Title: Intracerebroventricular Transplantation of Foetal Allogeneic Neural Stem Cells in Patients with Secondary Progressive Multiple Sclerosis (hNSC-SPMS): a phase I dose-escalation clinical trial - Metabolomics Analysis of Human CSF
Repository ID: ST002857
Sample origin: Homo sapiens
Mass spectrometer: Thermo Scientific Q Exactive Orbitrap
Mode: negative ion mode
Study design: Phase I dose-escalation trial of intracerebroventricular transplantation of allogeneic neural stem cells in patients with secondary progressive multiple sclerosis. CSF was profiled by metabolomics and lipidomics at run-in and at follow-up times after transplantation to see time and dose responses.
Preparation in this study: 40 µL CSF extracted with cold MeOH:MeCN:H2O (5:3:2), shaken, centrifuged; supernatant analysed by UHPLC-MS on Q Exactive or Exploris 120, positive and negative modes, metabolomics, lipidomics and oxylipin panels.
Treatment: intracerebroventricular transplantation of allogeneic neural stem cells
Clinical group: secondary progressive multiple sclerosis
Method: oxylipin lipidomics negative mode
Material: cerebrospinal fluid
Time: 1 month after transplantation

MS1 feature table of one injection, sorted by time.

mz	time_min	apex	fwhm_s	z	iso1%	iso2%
449.061	4.40	4.9e4	3	-	-	-
165.815	4.40	2.6e5	3	-	-	-
166.811	4.40	2.0e5	3	-	-	-
179.019	4.40	1.2e5	3	-	-	-
212.045	4.40	9.7e4	2	-	-	-
409.022	4.40	9.2e4	4	-	-	-
164.525	4.40	8.9e4	3	-	-	-
165.492	4.40	8.4e4	2	-	-	-
156.980	4.40	8.3e4	3	-	-	-
149.451	4.40	7.6e4	3	-	-	-
490.020	4.40	6.9e4	3	-	-	-
377.273	4.41	2.5e5	25	-	-	-
427.067	4.41	2.2e5	2	-	-	-
136.972	4.41	1.8e5	2	-	-	-
164.588	4.41	1.4e5	3	-	-	-
193.035	4.41	1.4e5	3	-	-	-
632.036	4.41	1.3e5	3	1	50	-
233.028	4.41	1.2e5	3	-	-	-
209.381	4.41	1.0e5	2	-	-	-
166.775	4.41	1.0e5	2	-	-	-
154.086	4.41	9.7e4	3	-	-	-
136.047	4.41	8.6e4	3	-	-	-
165.556	4.41	8.2e4	3	-	-	-
213.025	4.41	7.8e4	3	-	-	-
487.022	4.41	7.5e4	3	-	-	-
532.988	4.41	6.9e4	3	-	-	-
152.984	4.41	6.7e4	1	-	-	-
133.039	4.41	4.8e4	4	-	-	-
168.019	4.41	1.9e5	3	-	-	-
151.987	4.41	1.2e5	3	-	-	-
393.104	4.41	9.3e4	2	-	-	-
195.014	4.41	8.4e4	3	-	-	-
213.042	4.41	7.5e4	3	-	-	-
119.961	4.41	6.7e4	3	-	-	-
101.932	4.41	6.4e4	3	-	-	-
145.086	4.41	5.7e4	4	-	-	-
506.051	4.41	5.3e4	2	-	-	-
512.236	4.41	5.0e4	3	-	-	-
477.129	4.42	8.5e4	4	-	-	-
455.072	4.42	8.3e4	4	-	-	-
120.055	4.42	6.0e4	3	-	-	-
221.154	4.43	2.6e5	2	-	-	-
133.049	4.43	9.0e4	1	-	-	-
411.158	4.43	5.8e4	2	-	-	-
446.085	4.43	5.8e4	4	-	-	-
224.031	4.43	1.8e5	9	-	-	-
241.181	4.43	4.6e4	3	-	-	-
499.072	4.43	3.7e4	2	-	-	-
327.254	4.44	2.4e5	3	1	35	-
250.145	4.44	1.0e5	2	-	-	-
359.011	4.44	3.5e4	2	-	-	-
125.034	4.44	3.0e4	2	-	-	-
270.215	4.44	2.0e4	2	-	-	-
309.174	4.44	2.8e5	2	1	15	-
492.354	4.44	4.2e4	2	-	-	-
441.032	4.44	4.1e4	2	-	-	-
499.090	4.44	3.1e4	2	-	-	-
541.036	4.44	2.6e4	2	-	-	-
154.050	4.44	1.9e4	1	-	-	-
645.066	4.45	2.4e5	3	1	58	39
635.037	4.45	1.2e5	2	1	45	68
583.433	4.45	1.1e5	4	-	-	-
358.014	4.45	5.6e4	8	-	-	-
583.138	4.45	4.4e4	16	-	-	-
125.071	4.45	3.3e4	2	-	-	-
161.893	4.45	3.1e4	2	-	-	-
283.264	4.45	3.0e4	2	-	-	-
146.922	4.45	2.9e4	2	-	-	-
146.982	4.45	5.3e4	23	-	-	-
134.035	4.45	3.2e4	2	-	-	-
144.065	4.45	2.8e4	1	-	-	-
161.045	4.46	2.2e4	2	-	-	-
457.051	4.47	1.3e5	3	-	-	-
488.108	4.47	8.7e4	4	-	-	-
491.107	4.47	6.6e4	2	-	-	-
208.975	4.47	2.4e5	3	-	-	-
226.986	4.47	2.3e5	3	-	-	-
503.069	4.47	2.2e5	2	1	27	-
350.970	4.47	2.1e5	2	-	-	-
465.055	4.47	2.0e5	2	-	-	-
346.031	4.47	2.0e5	2	-	-	-
301.006	4.47	1.8e5	3	-	-	-
491.090	4.47	1.4e5	2	-	-	-
363.042	4.47	1.4e5	2	-	-	-
507.139	4.47	1.3e5	3	1	39	-
180.972	4.47	1.2e5	4	-	-	-
171.026	4.47	1.1e5	11	-	-	-
501.051	4.47	9.7e4	4	1	49	62
266.963	4.47	9.0e4	2	-	-	-
467.054	4.47	8.9e4	2	-	-	-
525.053	4.47	8.5e4	2	-	-	-
478.090	4.47	8.4e4	2	-	-	-
128.958	4.47	8.0e4	3	-	-	-
150.988	4.47	7.6e4	2	-	-	-
244.997	4.47	6.6e4	3	-	-	-
102.779	4.47	5.9e4	1	-	-	-
343.052	4.47	4.6e4	2	-	-	-
360.972	4.47	4.5e4	4	-	-	-
454.067	4.47	4.3e4	3	-	-	-
142.995	4.47	3.0e4	5	-	-	-
452.072	4.48	2.7e5	2	-	-	-
388.286	4.48	2.5e5	1	-	-	-
539.094	4.48	2.4e5	2	1	43	-
465.092	4.48	2.4e5	3	1	30	-
274.972	4.48	2.3e5	2	-	-	-
689.111	4.48	2.2e5	2	1	34	68
305.964	4.48	2.1e5	2	-	-	-
701.252	4.48	2.0e5	2	1	49	24
761.151	4.48	1.8e5	2	1	73	59
527.020	4.48	1.8e5	2	-	-	-
477.093	4.48	1.7e5	3	-	-	-
302.985	4.48	1.6e5	3	-	-	-
417.070	4.48	1.5e5	3	-	-	-
717.105	4.48	1.4e5	2	1	43	-
103.038	4.48	1.3e5	1	-	-	-
389.284	4.48	1.3e5	3	-	-	-
483.060	4.48	1.2e5	3	-	-	-
434.147	4.48	1.1e5	1	-	-	-
487.053	4.48	1.1e5	2	-	-	-
306.961	4.48	1.1e5	3	-	-	-
641.107	4.48	1.1e5	2	-	-	-
149.198	4.48	9.5e4	2	-	-	-
667.048	4.48	8.7e4	2	-	-	-
489.110	4.48	8.7e4	2	-	-	-
473.029	4.48	8.6e4	3	-	-	-
474.094	4.48	8.3e4	2	-	-	-
569.067	4.48	7.8e4	3	1	54	-
525.039	4.48	7.6e4	4	-	-	-
287.044	4.48	7.4e4	3	-	-	-
653.089	4.48	7.2e4	2	-	-	-
388.865	4.48	7.1e4	3	-	-	-
154.946	4.48	6.9e4	2	-	-	-
233.924	4.48	6.7e4	2	-	-	-
443.012	4.48	6.6e4	4	-	-	-
634.015	4.48	6.1e4	3	-	-	-
421.031	4.48	5.6e4	4	-	-	-
389.295	4.48	5.3e4	2	-	-	-
469.043	4.48	5.3e4	3	-	-	-
505.125	4.48	4.9e4	4	-	-	-
530.003	4.48	4.8e4	4	-	-	-
132.922	4.48	3.8e4	5	-	-	-
104.952	4.48	2.8e4	4	-	-	-
434.131	4.48	1.8e5	2	-	-	-
433.013	4.48	1.4e5	3	1	27	-
347.028	4.48	9.9e4	3	-	-	-
565.018	4.48	5.4e4	2	-	-	-
526.041	4.48	4.9e4	2	-	-	-
160.973	4.48	4.1e4	3	-	-	-
153.102	4.48	3.7e4	22	-	-	-
390.265	4.49	8.3e4	2	-	-	-
302.023	4.49	6.7e4	3	-	-	-
431.124	4.49	5.7e4	5	-	-	-
376.024	4.50	2.0e5	3	-	-	-
191.019	4.50	8.2e4	43	-	-	-
507.103	4.50	5.6e4	3	-	-	-
465.074	4.50	4.8e4	2	-	-	-
227.165	4.50	4.5e4	14	-	-	-
369.127	4.50	4.3e4	7	-	-	-
154.995	4.50	3.0e4	3	-	-	-
379.156	4.50	2.0e5	8	-	-	-
279.164	4.50	1.6e5	3	-	-	-
523.061	4.50	1.4e5	2	1	50	-
102.955	4.50	6.3e4	6	-	-	-
433.030	4.50	2.9e4	2	-	-	-
226.962	4.50	2.7e4	2	-	-	-
144.065	4.50	2.2e4	19	-	-	-
315.254	4.50	2.2e4	19	-	-	-
657.158	4.51	5.8e4	20	1	45	-
613.338	4.51	3.1e4	1	-	-	-
323.169	4.51	2.8e4	4	-	-	-
447.064	4.51	3.0e5	5	1	34	-
451.023	4.51	8.7e4	2	1	31	-
121.039	4.51	3.7e4	19	-	-	-
316.948	4.51	2.5e4	18	-	-	-
389.254	4.51	2.0e4	2	-	-	-
409.272	4.52	5.4e4	2	-	-	-
465.110	4.52	3.4e4	19	-	-	-
159.102	4.52	2.8e4	19	-	-	-
112.039	4.52	2.5e4	18	-	-	-
127.086	4.52	2.2e4	19	-	-	-
124.039	4.52	2.1e4	19	-	-	-
595.122	4.52	2.1e4	18	-	-	-
353.201	4.52	1.4e5	3	-	-	-
313.238	4.52	4.5e4	3	-	-	-
423.045	4.52	4.4e4	2	-	-	-
380.159	4.52	3.8e4	7	-	-	-
463.078	4.52	3.7e4	3	-	-	-
479.018	4.52	2.9e4	3	-	-	-
729.480	4.52	2.5e4	2	-	-	-
449.061	4.53	6.8e4	2	-	-	-
411.020	4.53	4.0e4	3	-	-	-
313.043	4.53	3.8e4	7	-	-	-
227.004	4.53	3.6e4	3	-	-	-
155.082	4.53	3.2e4	20	-	-	-
410.021	4.53	2.1e4	3	-	-	-
463.234	4.54	5.3e4	19	-	-	-
118.926	4.54	2.6e4	17	-	-	-
411.158	4.54	2.8e4	19	-	-	-
421.226	4.55	8.3e4	3	1	23	-
397.226	4.55	7.3e4	2	1	18	-
345.132	4.55	6.1e4	3	-	-	-
327.094	4.55	3.2e4	2	-	-	-
485.278	4.55	2.2e4	3	-	-	-
341.270	4.56	5.1e4	3	-	-	-
441.252	4.56	3.2e4	3	-	-	-
731.177	4.56	2.7e4	18	-	-	-
161.893	4.56	2.4e4	19	-	-	-
525.040	4.56	3.4e4	3	1	48	-
789.423	4.56	2.2e4	3	-	-	-
385.260	4.56	1.9e4	3	-	-	-
564.331	4.57	2.5e4	2	-	-	-
612.331	4.57	2.4e4	2	-	-	-
113.071	4.58	1.6e5	21	-	-	-
485.020	4.58	3.1e4	2	-	-	-
407.257	4.58	1.3e5	2	1	29	32
156.894	4.58	3.7e4	19	-	-	-
405.035	4.58	3.0e4	4	-	-	-
179.056	4.58	2.7e4	2	-	-	-
463.060	4.58	1.9e4	4	-	-	-
181.097	4.59	2.3e4	19	-	-	-
409.273	4.60	8.0e4	2	1	21	29
523.062	4.60	6.1e4	4	-	-	-
159.978	4.60	3.0e4	19	-	-	-
242.943	4.60	2.5e4	17	-	-	-
373.163	4.60	2.4e4	5	-	-	-
148.051	4.60	2.1e4	18	-	-	-
173.030	4.60	2.0e4	18	-	-	-
298.247	4.60	1.9e4	15	-	-	-
305.176	4.60	1.7e5	8	1	21	-
269.151	4.60	2.2e4	19	-	-	-
307.047	4.61	4.0e4	4	-	-	-
503.286	4.61	2.6e4	3	-	-	-
365.035	4.62	2.5e4	4	-	-	-
161.081	4.62	2.1e4	15	-	-	-
165.066	4.62	1.9e4	12	-	-	-
300.043	4.62	9.3e4	3	-	-	-
316.057	4.62	6.8e4	2	-	-	-
301.041	4.62	4.4e4	2	-	-	-
233.028	4.62	2.8e4	4	-	-	-
243.196	4.63	9.6e4	3	1	14	-
588.331	4.63	6.8e4	2	1	34	-
317.054	4.63	5.0e4	2	-	-	-
425.071	4.63	4.6e4	3	1	27	-
297.580	4.63	3.1e4	2	-	-	-
222.679	4.63	2.7e4	4	-	-	-
291.016	4.63	2.7e4	4	-	-	-
296.511	4.63	2.4e4	2	-	-	-
524.278	4.63	2.3e4	2	-	-	-
433.012	4.64	7.7e4	5	1	37	24
479.017	4.64	4.7e4	2	1	36	-
165.261	4.64	4.4e4	4	-	-	-
223.375	4.64	3.7e4	4	-	-	-
199.170	4.64	2.3e4	4	-	-	-
189.112	4.64	2.0e4	18	-	-	-
249.978	4.64	2.0e4	17	-	-	-
239.445	4.64	1.8e4	3	-	-	-
576.997	4.64	6.3e4	2	1	42	25
662.056	4.64	3.6e4	3	1	44	42
569.068	4.64	2.6e4	3	1	38	-
159.008	4.64	2.5e4	4	-	-	-
127.036	4.64	1.9e4	18	-	-	-
645.066	4.65	2.6e5	2	1	53	34
667.048	4.65	1.5e5	2	1	52	39
418.959	4.65	1.4e5	2	1	30	23
205.159	4.65	7.9e4	2	-	-	-
759.043	4.65	5.8e4	2	1	63	56
689.093	4.65	5.8e4	3	1	48	41
581.049	4.65	4.3e4	3	1	47	-
683.092	4.65	3.5e4	2	-	-	-
713.053	4.65	3.3e4	2	1	58	-
735.036	4.65	2.2e4	2	-	-	-
689.030	4.65	1.9e4	2	-	-	-
641.106	4.65	1.8e4	3	-	-	-
283.264	4.66	3.4e4	19	-	-	-
164.895	4.66	2.3e4	19	-	-	-
256.236	4.66	1.8e4	17	-	-	-
571.111	4.66	1.9e4	17	-	-	-
216.124	4.67	2.8e4	19	-	-	-
303.989	4.67	1.8e4	17	-	-	-
583.119	4.68	2.6e5	2	1	53	37
241.039	4.68	2.2e5	2	-	-	-
573.091	4.68	1.4e5	2	1	44	59
282.995	4.68	1.4e5	5	-	-	-
564.331	4.68	1.3e5	2	1	31	-
403.092	4.68	5.4e4	2	1	28	-
537.114	4.68	5.4e4	2	1	49	-
379.189	4.68	4.3e4	2	-	-	-
242.038	4.68	3.6e4	4	-	-	-
178.098	4.68	3.3e4	19	-	-	-
499.072	4.68	3.2e4	5	1	36	-
283.994	4.68	3.0e4	5	-	-	-
449.098	4.68	2.5e4	2	-	-	-
627.146	4.68	3.5e4	2	1	49	-
399.275	4.68	3.4e4	2	-	-	-
243.035	4.68	2.1e4	4	-	-	-
149.096	4.68	1.8e4	2	-	-	-
506.051	4.69	3.4e4	10	-	-	-
507.049	4.69	2.3e4	6	-	-	-
105.044	4.69	2.2e4	18	-	-	-
323.190	4.70	6.6e4	3	1	21	-
527.021	4.70	5.8e4	3	1	40	-
108.044	4.70	2.6e4	19	-	-	-
163.087	4.70	1.8e4	18	-	-	-
436.971	4.70	1.8e4	2	-	-	-
495.049	4.70	2.7e5	2	1	36	22
485.020	4.70	3.9e4	3	-	-	-
487.017	4.70	2.0e4	2	-	-	-
560.381	4.70	2.0e4	2	-	-	-
299.259	4.71	1.5e5	3	1	20	-
449.043	4.71	9.0e4	3	1	32	22
367.245	4.71	2.4e4	7	-	-	-
389.041	4.72	4.8e4	8	1	27	-
259.119	4.72	4.2e4	3	-	-	-
493.070	4.72	1.5e5	3	1	36	23
483.041	4.73	3.1e4	3	1	37	52
327.254	4.73	2.0e4	4	-	-	-
182.081	4.74	2.2e4	19	-	-	-
185.081	4.74	2.1e4	18	-	-	-
162.892	4.75	5.9e4	21	-	-	-
499.072	4.75	3.9e4	3	1	33	-
461.159	4.75	2.9e4	4	-	-	-
512.237	4.75	2.0e4	18	-	-	-
393.172	4.75	1.9e5	8	1	22	-
383.143	4.75	3.7e4	5	-	-	-
509.100	4.75	2.8e4	3	-	-	-
328.184	4.75	2.2e4	6	-	-	-
333.138	4.76	3.7e4	4	-	-	-
158.892	4.76	2.6e4	19	-	-	-
379.143	4.76	2.6e4	3	-	-	-
523.062	4.77	2.9e5	2	1	45	30
567.438	4.77	2.5e5	5	1	35	8
653.301	4.77	3.4e4	3	1	40	-
635.426	4.77	3.4e4	5	1	48	-
451.023	4.77	3.0e4	2	-	-	-
361.167	4.77	2.8e4	3	-	-	-
367.216	4.77	4.3e4	3	-	-	-
627.496	4.77	1.9e4	4	-	-	-
659.118	4.78	1.3e5	2	1	55	37
271.228	4.78	9.7e4	3	1	17	-
525.041	4.78	8.8e4	3	1	37	23
651.087	4.78	2.8e4	2	-	-	-
650.089	4.78	2.5e4	2	-	-	-
434.991	4.78	2.5e4	2	-	-	-
571.047	4.78	2.2e4	2	1	41	-
585.449	4.78	2.0e4	4	-	-	-
595.101	4.79	2.5e4	2	1	48	-
127.039	4.79	1.8e4	18	-	-	-
583.029	4.79	3.0e4	3	-	-	-
523.081	4.79	2.1e4	5	-	-	-
331.053	4.80	2.6e5	3	-	-	-
313.042	4.80	1.8e5	3	-	-	-
493.124	4.80	1.1e5	2	1	36	-
339.291	4.80	7.7e4	2	-	-	-
685.115	4.80	7.7e4	1	1	68	-
477.074	4.80	5.1e4	2	-	-	-
443.062	4.80	4.5e4	2	-	-	-
471.080	4.80	4.3e4	1	-	-	-
743.140	4.80	4.0e4	2	-	-	-
387.061	4.81	7.4e4	2	-	-	-
333.049	4.81	3.7e4	2	-	-	-
411.242	4.81	3.2e4	1	-	-	-
407.086	4.81	1.7e5	3	-	-	-
613.076	4.81	1.7e5	2	-	-	-
103.039	4.82	2.2e5	24	-	-	-
527.020	4.82	1.3e5	2	-	-	-
511.234	4.82	1.2e5	1	-	-	-
551.148	4.82	1.7e5	4	-	-	-
207.087	4.83	2.5e5	3	-	-	-
221.049	4.83	2.3e5	3	-	-	-
169.034	4.83	1.6e5	3	-	-	-
159.975	4.83	1.6e5	3	-	-	-
431.032	4.83	1.5e5	3	-	-	-
265.148	4.83	1.5e5	3	-	-	-
327.180	4.83	1.4e5	3	-	-	-
433.011	4.83	1.2e5	5	-	-	-
223.677	4.83	2.4e5	3	-	-	-
164.821	4.83	2.0e5	3	-	-	-
192.980	4.83	1.5e5	3	-	-	-
449.044	4.83	1.3e5	4	-	-	-
307.035	4.83	1.2e5	4	-	-	-
224.672	4.83	1.1e5	4	-	-	-
552.149	4.83	1.0e5	4	-	-	-
126.055	4.83	9.1e4	3	-	-	-
171.102	4.83	8.7e4	10	-	-	-
101.932	4.83	7.3e4	3	-	-	-
137.026	4.84	2.1e5	3	-	-	-
147.029	4.84	1.3e5	3	-	-	-
729.178	4.84	1.2e5	2	-	-	-
593.454	4.84	1.1e5	4	-	-	-
132.976	4.84	7.1e4	2	-	-	-
271.013	4.84	2.6e5	3	-	-	-
118.961	4.84	2.1e5	2	-	-	-
133.985	4.84	9.4e4	3	-	-	-
139.006	4.84	8.3e4	14	-	-	-
553.126	4.85	3.0e5	2	-	-	-
377.038	4.85	2.5e5	2	-	-	-
347.011	4.85	1.5e5	2	-	-	-
120.055	4.85	9.7e4	4	-	-	-
242.038	4.85	1.4e5	4	-	-	-
282.994	4.86	1.5e5	5	-	-	-
